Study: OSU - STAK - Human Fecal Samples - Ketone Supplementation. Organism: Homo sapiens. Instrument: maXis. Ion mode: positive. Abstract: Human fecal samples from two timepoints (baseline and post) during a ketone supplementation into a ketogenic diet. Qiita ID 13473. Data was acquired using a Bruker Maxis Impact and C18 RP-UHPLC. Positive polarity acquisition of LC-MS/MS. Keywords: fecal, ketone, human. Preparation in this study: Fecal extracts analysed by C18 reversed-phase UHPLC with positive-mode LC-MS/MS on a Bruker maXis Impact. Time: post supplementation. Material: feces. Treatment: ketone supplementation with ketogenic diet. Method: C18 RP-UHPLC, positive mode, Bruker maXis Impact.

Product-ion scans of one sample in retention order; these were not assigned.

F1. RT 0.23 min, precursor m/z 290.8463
<masses>70.0669 109.0545 122.9251 124.9233 129.0017 145.0743 146.0942 154.0853 170.0754 178.0886 182.0959 200.1046 219.1312 242.8648 266.0244</masses>
<heights>4 4 100 13 4 4 4 5 3 4 4 6 6 3 5</heights>

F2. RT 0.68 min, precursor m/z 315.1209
<masses>72.0824 86.0979 105.0336 110.0691 114.0654 116.0708 125.0617 129.1100 138.0894 141.1028 143.1208 149.0600 150.0632 150.0956 157.0802 163.0388 199.0815 200.1389 313.1748</masses>
<heights>4 13 48 4 7 4 4 5 4 5 4 100 7 4 5 4 5 5 5</heights>

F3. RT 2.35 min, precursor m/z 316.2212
<masses>72.0838 86.0974 105.0346 106.0398 113.0685 136.0722 141.1014 149.0591 150.0612 155.1172 159.1135 161.0652 172.1033 197.1053 208.0965 231.0710 233.1357 259.1199 277.1295 284.1121 298.1928 303.1720</masses>
<heights>10 3 33 4 3 4 4 100 12 3 11 3 5 3 3 5 4 9 23 5 4 4</heights>

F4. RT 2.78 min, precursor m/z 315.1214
<masses>72.0828 84.0819 101.0619 105.0346 106.0369 120.0781 123.0829 129.1035 149.0591 150.0615 181.0852 184.0802 198.0567 200.0717 240.1080 245.1269 249.1272 253.0923 295.0827 313.1184 313.1566</masses>
<heights>5 6 4 34 4 8 4 11 100 12 6 4 4 6 5 5 4 5 4 13 8</heights>

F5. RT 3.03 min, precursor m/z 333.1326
<masses>70.0677 84.0839 86.0985 87.0597 103.0548 105.0334 110.0739 120.0815 123.0434 128.1077 129.1013 146.0944 149.0599 150.0637 161.0605 173.1286 174.1254 179.0662 183.1012 202.0867 204.1019 272.1881 307.1305 331.1334 331.1650</masses>
<heights>4 5 17 4 4 29 4 11 11 4 6 4 100 19 10 40 4 5 3 3 37 5 6 7 4</heights>

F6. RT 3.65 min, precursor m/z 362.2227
<masses>58.0455 73.0310 80.0571 89.0609 102.0676 105.0338 117.0337 133.0861 135.0437 139.0380 145.0276 163.0388 163.0752 164.0423 177.1112 181.0475</masses>
<heights>3 11 3 25 4 4 7 14 17 10 14 100 4 8 3 3</heights>

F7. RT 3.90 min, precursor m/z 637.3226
<masses>180.1038 311.0794 325.1236 325.1626 329.1492 333.0596 337.1062 343.1654 344.1713 345.1764 469.2570 470.2576 512.2404 513.2432 637.3239</masses>
<heights>4 4 4 8 4 11 3 38 100 23 24 8 20 4 34</heights>

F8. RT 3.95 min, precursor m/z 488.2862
<masses>110.0715 120.0823 178.0962 179.0985 180.1016 184.1077 196.1070 197.1094 345.1428 488.2864</masses>
<heights>6 4 20 3 6 6 100 12 3 22</heights>

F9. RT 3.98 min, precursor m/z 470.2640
<masses>83.0868 110.0719 120.0794 126.0907 139.0424 148.0750 153.0513 156.0750 166.0858 180.1023 181.0841 182.0970 194.0801 199.1822 209.0775 237.1075 272.1508 301.1518 328.1148 344.1671 345.1802 346.1303 346.1821 347.1316 468.2195 468.3044 470.2663</masses>
<heights>4 11 3 10 3 4 3 12 10 14 4 3 3 3 3 3 6 5 6 6 100 12 18 4 4 6 62</heights>

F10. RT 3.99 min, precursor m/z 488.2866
<masses>70.0680 110.0698 120.0799 123.0405 123.0780 128.0697 152.0837 168.1024 175.1180 178.0964 180.1024 181.1026 184.1067 185.1118 185.1357 195.0963 196.1087 197.1100 209.0808 245.1224 271.1157 283.1072 298.1482 299.2346 344.1314 345.1372 360.1444 361.1523 361.1892 474.3568 475.3531 485.2160 488.2829</masses>
<heights>5 6 8 5 4 7 3 4 3 21 17 4 7 3 4 3 72 15 5 4 3 3 3 5 3 9 19 4 6 100 5 4 15</heights>

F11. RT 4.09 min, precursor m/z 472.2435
<masses>124.0759 139.0380 168.0650 168.1016 180.1012 181.1045 293.1864 303.1692 304.1716 347.1594 348.1614</masses>
<heights>4 5 7 17 100 12 4 16 4 18 3</heights>

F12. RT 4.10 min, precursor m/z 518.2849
<masses>83.0884 97.0683 120.0805 122.0966 126.0922 133.0874 159.1171 166.0853 168.0992 180.1021 181.1037 210.1118 255.1173 274.1352 276.1225 293.1882 297.1548 303.1790 304.1726 313.1495 315.1689 343.1687 357.1791 358.1803 359.1064 373.1592 374.1821 375.1891 376.1949 440.2567 482.2666 500.2765 501.2756 502.2776 516.2649 518.2871</masses>
<heights>4 3 3 3 3 3 3 16 3 25 4 3 4 4 3 3 6 5 4 3 8 4 13 4 5 3 6 65 18 5 4 100 31 6 4 6</heights>

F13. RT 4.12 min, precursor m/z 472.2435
<masses>124.0759 168.0650 168.1016 180.1010 181.1042 303.1691 347.1589 348.1597</masses>
<heights>5 9 13 100 14 16 21 5</heights>

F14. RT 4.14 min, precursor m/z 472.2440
<masses>124.0761 139.0383 150.0904 168.0645 168.1012 180.1010 181.1042 303.1696 345.1425 347.1592 348.1619</masses>
<heights>4 4 3 8 21 100 9 14 3 21 4</heights>

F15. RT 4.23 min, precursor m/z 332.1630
<masses>99.0443 105.0347 131.0871 133.1018 134.0957 137.0610 147.0443 149.0597 150.0624 169.0888 195.0933 213.0938 227.1175 232.1096 233.1170 239.1750 243.1482 245.1287 257.1192 257.1589 301.1516 302.1591 330.2075 332.1640</masses>
<heights>3 34 4 4 4 5 5 100 8 5 4 3 6 47 13 3 8 9 3 9 4 3 3 27</heights>

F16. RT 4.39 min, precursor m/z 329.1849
<masses>95.0860 105.0347 121.1021 142.1208 148.0731 149.0599 157.1033 169.0148 179.1052 238.0746 329.1841</masses>
<heights>5 11 3 2 14 19 3 3 3 3 100</heights>

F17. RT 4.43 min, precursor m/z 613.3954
<masses>120.0772 122.0974 123.0423 124.0765 126.0884 164.1047 166.0868 180.1005 181.1046 182.1165 183.1194 184.1226 195.0881 237.1080 247.1772 267.1120 269.1324 288.1339 289.1902 293.1845 295.1169 297.1348 303.1699 303.2038 304.1740 307.2025 308.2040 309.1302 309.1672 311.1494 323.1263 329.1814 348.1571 385.1405 594.3276 611.3484</masses>
<heights>3 9 5 4 4 4 4 57 26 100 11 4 4 3 18 4 3 3 6 3 4 4 21 3 12 85 20 3 4 3 3 25 4 5 3 4</heights>

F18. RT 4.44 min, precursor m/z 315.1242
<masses>105.0347 123.0790 127.0760 137.0948 139.0091 145.0990 149.0590 149.0971 150.0621 181.0815 188.0701</masses>
<heights>34 11 5 8 6 6 100 5 9 5 6</heights>

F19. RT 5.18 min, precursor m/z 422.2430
<masses>113.0596 130.0647 131.0687 168.0997 180.1006 275.1767 293.1835 295.1442 385.3126</masses>
<heights>3 100 11 33 26 4 4 9 5</heights>

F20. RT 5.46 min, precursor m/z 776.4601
<masses>126.0911 180.1011 181.1054 303.1696 305.1842 306.1888 359.1956 360.2000 484.2806 485.2831 486.2829</masses>
<heights>3 100 10 5 12 3 18 3 98 33 4</heights>

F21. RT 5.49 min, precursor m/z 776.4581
<masses>123.0416 123.0793 137.0973 169.0844 180.1010 181.1040 197.0763 209.0732 211.0925 223.0922 255.1154 267.1169 269.1376 303.1718 305.1845 345.1622 359.1933 360.1961 385.1819 459.2127 484.2806 485.2862 486.2798 773.3730 773.4179</masses>
<heights>6 5 4 4 87 8 4 6 3 3 5 3 4 4 12 4 17 4 10 5 100 31 7 4 5</heights>

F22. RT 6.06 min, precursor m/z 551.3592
<masses>136.1121 137.1157 180.1010 181.1040 195.0876 259.1798 300.1828 301.1853 305.1828 426.2730</masses>
<heights>23 4 100 7 3 17 6 4 6 7</heights>

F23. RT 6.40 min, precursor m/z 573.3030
<masses>98.9852 155.0093 239.2367 313.2729 314.2755</masses>
<heights>5 21 4 100 24</heights>

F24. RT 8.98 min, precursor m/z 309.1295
<masses>71.0915 85.1038 93.0694 97.0642 105.0688 109.1022 121.0619 121.1007 123.0807 137.0563 137.0974 139.1106 167.1028 181.0834 182.0956 195.1014 218.8662 221.1142 235.0936 251.1226 252.1281 253.1370 256.2626 307.1529</masses>
<heights>51 57 53 56 59 48 60 51 85 52 56 48 71 100 48 75 63 48 47 84 58 52 57 92</heights>

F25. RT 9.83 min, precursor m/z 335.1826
<masses>83.0871 95.0880 109.0995 111.0454 111.0797 123.0808 123.1176 135.1207 137.0965 149.0933 193.0828 247.1270 249.1495 275.1228 275.1608 277.1417 277.1774 279.1494 333.1308 333.1649 333.2051 333.2797 335.1794</masses>
<heights>38 47 31 38 35 70 39 32 34 32 32 31 40 29 46 71 48 71 54 42 87 29 100</heights>

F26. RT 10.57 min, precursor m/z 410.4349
<masses>60.0481 85.1041 95.0879 97.0663 97.1027 101.0602 107.0862 109.1012 111.1149 121.0617 121.1000 123.0389 123.0794 123.1157 124.0833 125.0206 137.0571 137.0947 163.0732 169.0843 173.1297 179.0669 181.0804 191.0651 193.0820 195.0638 195.0969 209.0772 221.1114 223.0884 228.2311 251.0863 265.1052 295.1483 307.1553 410.4355</masses>
<heights>7 11 6 12 11 8 12 6 6 6 11 6 10 6 11 14 10 7 8 7 7 13 12 9 14 7 13 14 18 10 7 6 10 9 6 100</heights>

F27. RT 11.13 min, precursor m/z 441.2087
<masses>74.0986 121.0632 123.0412 125.0193 137.0566 139.0730 163.0720 165.0493 177.0887 179.0677 179.1061 181.0830 183.0609 193.0824 195.0969 209.0769 211.0943 221.1121 223.0904 235.1313 237.1083 237.1447 239.0882 249.1116 251.0879 251.1262 253.1038 253.1407 255.1183 267.1191 293.1349 295.1557 309.1684 311.1461 313.1614 439.2298</masses>
<heights>14 26 100 13 30 10 17 13 17 15 24 44 25 42 24 24 11 14 31 14 34 24 10 13 12 25 20 12 24 18 11 16 17 29 14 35</heights>

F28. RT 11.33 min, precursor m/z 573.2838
<masses>74.0985 123.0413 137.0553 163.0747 177.0889 179.1057 181.0819 183.0618 193.0824 195.0972 196.0996 197.0756 209.0766 211.0908 221.1137 223.0935 235.1272 237.1065 239.1218 251.1230 253.1008 253.1398 255.1167 267.1217 269.1343 293.1348 295.1098 295.1510 311.1462 313.1577 329.1569 341.1546 571.2650 571.3046 571.5068 573.2898</masses>
<heights>18 100 66 21 16 16 75 16 24 57 17 39 18 26 16 15 16 51 20 17 15 32 33 18 17 19 16 23 16 29 60 17 20 16 19 31</heights>

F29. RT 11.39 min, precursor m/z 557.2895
<masses>121.0610 123.0408 137.0573 138.0647 163.0731 165.0517 177.0894 179.0665 179.1033 181.0819 182.0863 183.0620 195.0961 197.0768 209.0777 211.0936 221.1115 223.0947 235.1263 237.1080 239.1226 251.0874 251.1216 253.1028 255.1185 267.1198 281.0982 281.1344 293.1709 295.1507 309.1624 311.1435 313.1624 365.1910 555.2805 557.2894</masses>
<heights>19 100 23 15 18 16 17 18 15 68 14 24 42 36 37 14 23 34 14 46 18 18 25 16 32 22 15 14 16 25 17 26 16 14 16 23</heights>

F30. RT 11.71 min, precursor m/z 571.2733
<masses>74.0991 121.0628 123.0421 137.0569 163.0735 165.0520 177.0878 179.0668 179.1035 181.0838 193.0822 195.0969 197.0779 209.0771 221.1145 223.0943 235.1299 237.1073 239.1235 251.1229 253.1037 255.1182 265.1029 267.1189 269.1331 291.1561 295.1491 297.1291 309.1255 309.1666 311.1446 313.1590 327.1396 329.1575 341.1585 569.2870</masses>
<heights>27 15 100 69 15 24 19 19 24 45 33 38 38 45 21 26 18 40 18 37 34 33 15 28 22 15 23 18 15 19 33 26 16 23 16 16</heights>

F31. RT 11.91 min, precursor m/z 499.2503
<masses>74.0983 121.0615 123.0414 137.0561 164.0778 177.0874 179.0657 179.1035 181.0830 183.0610 195.0978 197.0760 209.0772 211.0900 221.1107 223.0926 235.1310 237.1064 237.1423 239.1342 251.0891 251.1232 253.1056 253.1390 255.1175 267.1160 279.1178 281.1326 291.1513 295.1501 311.1455 367.1725 369.1861 497.2301 497.2733 499.2480</masses>
<heights>20 19 100 41 18 18 27 19 74 21 30 21 22 14 21 41 18 48 13 12 13 17 28 11 22 28 13 16 15 18 15 13 22 15 19 17</heights>

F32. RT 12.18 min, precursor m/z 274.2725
<masses>88.0785 101.0606 106.0848 107.0862 146.9982 148.0854 160.9936 167.9646 174.9877 189.9789 190.9991 194.0069 205.1581 210.8690 212.2391 230.1396 254.2451 256.2617 272.2976 274.2706</masses>
<heights>6 7 8 5 5 6 5 6 6 5 5 6 8 5 5 12 14 16 5 100</heights>
